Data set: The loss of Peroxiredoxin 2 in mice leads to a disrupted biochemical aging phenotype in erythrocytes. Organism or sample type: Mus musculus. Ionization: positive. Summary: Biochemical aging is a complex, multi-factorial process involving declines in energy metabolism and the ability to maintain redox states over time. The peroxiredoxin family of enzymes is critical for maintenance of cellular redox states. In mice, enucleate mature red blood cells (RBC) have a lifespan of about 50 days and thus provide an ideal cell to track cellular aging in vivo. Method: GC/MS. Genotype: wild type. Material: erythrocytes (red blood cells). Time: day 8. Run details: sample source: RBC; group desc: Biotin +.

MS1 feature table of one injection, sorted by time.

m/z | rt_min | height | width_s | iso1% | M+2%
225.7 | 3.02 | 8.4e4 | 1 | - | -
232.6 | 3.02 | 1.4e5 | 2 | - | -
231.6 | 3.02 | 1.3e5 | 2 | - | -
231.1 | 3.03 | 7.2e4 | 1 | - | -
248.5 | 3.03 | 7.1e4 | 1 | - | -
209.2 | 3.05 | 2.3e5 | 1 | 13 | -
203.4 | 3.05 | 2.3e5 | 1 | 23 | -
215.1 | 3.05 | 1.2e5 | 1 | - | -
201.8 | 3.05 | 1.2e5 | 1 | - | -
107.3 | 3.05 | 9.3e4 | 1 | - | -
283.3 | 3.05 | 6.3e4 | 2 | - | -
202.5 | 3.06 | 1.3e5 | 1 | - | -
281.9 | 3.06 | 8.7e4 | 2 | - | -
281.1 | 3.06 | 2.5e5 | 2 | - | -
241.4 | 3.07 | 2.3e5 | 2 | - | -
83.6 | 3.07 | 1.1e5 | 1 | - | -
182.0 | 3.08 | 6.4e4 | 1 | - | -
121.8 | 3.08 | 1.3e5 | 2 | - | -
162.1 | 3.08 | 7.2e4 | 1 | - | -
119.1 | 3.09 | 1.2e5 | 3 | - | -
98.3 | 3.09 | 1.1e5 | 3 | - | -
182.8 | 3.10 | 9.0e4 | 2 | - | -
119.6 | 3.10 | 1.2e5 | 3 | - | -
185.3 | 3.11 | 2.1e5 | 3 | - | -
98.8 | 3.11 | 1.4e5 | 2 | - | -
207.9 | 3.11 | 1.5e5 | 2 | - | -
122.2 | 3.11 | 6.9e4 | 7 | - | -
82.1 | 3.11 | 6.8e4 | 2 | - | -
158.2 | 3.12 | 8.3e4 | 1 | - | -
143.1 | 3.12 | 2.3e5 | 2 | - | -
159.2 | 3.12 | 2.3e5 | 2 | 20 | -
128.2 | 3.12 | 1.6e5 | 3 | - | -
142.3 | 3.12 | 1.2e5 | 2 | - | -
206.3 | 3.13 | 9.5e4 | 3 | - | -
170.4 | 3.13 | 7.3e4 | 2 | - | -
92.2 | 3.13 | 6.4e4 | 2 | - | -
283.1 | 3.15 | 6.3e4 | 4 | 24 | -
113.4 | 3.15 | 6.0e4 | 2 | - | -
85.0 | 3.16 | 1.1e5 | 3 | - | -
54.1 | 3.17 | 8.1e4 | 4 | - | -
179.0 | 3.17 | 6.1e4 | 2 | - | -
145.2 | 3.18 | 2.7e5 | 2 | - | -
150.3 | 3.18 | 1.5e5 | 2 | - | -
144.3 | 3.18 | 1.1e5 | 2 | - | -
98.1 | 3.18 | 9.3e4 | 2 | - | -
283.2 | 3.18 | 6.1e4 | 2 | - | -
115.0 | 3.18 | 2.6e5 | 1 | - | -
138.9 | 3.18 | 2.3e5 | 1 | - | -
137.0 | 3.18 | 2.3e5 | 1 | - | -
95.0 | 3.18 | 2.1e5 | 1 | - | -
150.0 | 3.18 | 1.7e5 | 2 | - | -
144.7 | 3.18 | 1.7e5 | 2 | - | -
81.0 | 3.18 | 1.6e5 | 2 | - | -
51.2 | 3.18 | 1.5e5 | 2 | - | -
65.1 | 3.18 | 1.3e5 | 1 | - | -
280.7 | 3.18 | 1.3e5 | 1 | - | -
106.9 | 3.18 | 1.2e5 | 1 | - | -
180.6 | 3.18 | 1.2e5 | 2 | - | -
123.0 | 3.18 | 1.2e5 | 1 | - | -
92.0 | 3.18 | 1.1e5 | 1 | - | -
101.9 | 3.18 | 9.2e4 | 1 | - | -
94.0 | 3.18 | 8.6e4 | 1 | - | -
142.6 | 3.18 | 8.4e4 | 2 | - | -
80.0 | 3.18 | 7.1e4 | 1 | - | -
125.1 | 3.18 | 6.8e4 | 1 | - | -
118.0 | 3.18 | 6.7e4 | 1 | - | -
137.8 | 3.18 | 6.7e4 | 1 | - | -
135.9 | 3.18 | 6.7e4 | 2 | - | -
96.9 | 3.18 | 6.6e4 | 1 | - | -
143.7 | 3.18 | 6.2e4 | 2 | - | -
104.4 | 3.19 | 1.1e5 | 2 | - | -
170.1 | 3.19 | 9.4e4 | 3 | - | -
91.0 | 3.19 | 6.8e4 | 2 | - | -
99.2 | 3.20 | 9.1e4 | 2 | - | -
169.8 | 3.20 | 1.3e5 | 2 | - | -
115.5 | 3.21 | 1.5e5 | 2 | - | -
256.8 | 3.21 | 7.6e4 | 1 | - | -
118.1 | 3.22 | 6.0e4 | 1 | - | -
221.1 | 3.23 | 7.9e4 | 1 | - | -
209.0 | 3.24 | 1.1e5 | 3 | - | -
85.4 | 3.25 | 7.9e4 | 3 | - | -
96.1 | 3.25 | 1.2e5 | 3 | - | -
116.3 | 3.26 | 6.3e4 | 3 | - | -
185.9 | 3.26 | 6.2e4 | 1 | - | -
257.0 | 3.26 | 7.3e4 | 5 | - | -
283.0 | 3.26 | 6.2e4 | 3 | - | -
187.0 | 3.27 | 1.1e5 | 6 | - | -
149.1 | 3.27 | 2.5e5 | 1 | 13 | -
133.0 | 3.28 | 1.6e5 | 2 | - | -
85.1 | 3.28 | 8.0e4 | 4 | - | -
206.0 | 3.28 | 6.6e4 | 2 | - | -
158.1 | 3.29 | 1.3e5 | 1 | - | -
170.2 | 3.29 | 1.2e5 | 3 | - | -
117.1 | 3.29 | 1.4e5 | 2 | - | -
83.2 | 3.29 | 1.0e5 | 2 | - | -
142.5 | 3.29 | 6.1e4 | 2 | - | -
55.2 | 3.30 | 2.1e5 | 2 | - | -
115.0 | 3.30 | 1.4e5 | 3 | - | -
130.1 | 3.30 | 7.9e4 | 1 | - | -
128.0 | 3.30 | 6.8e4 | 2 | - | -
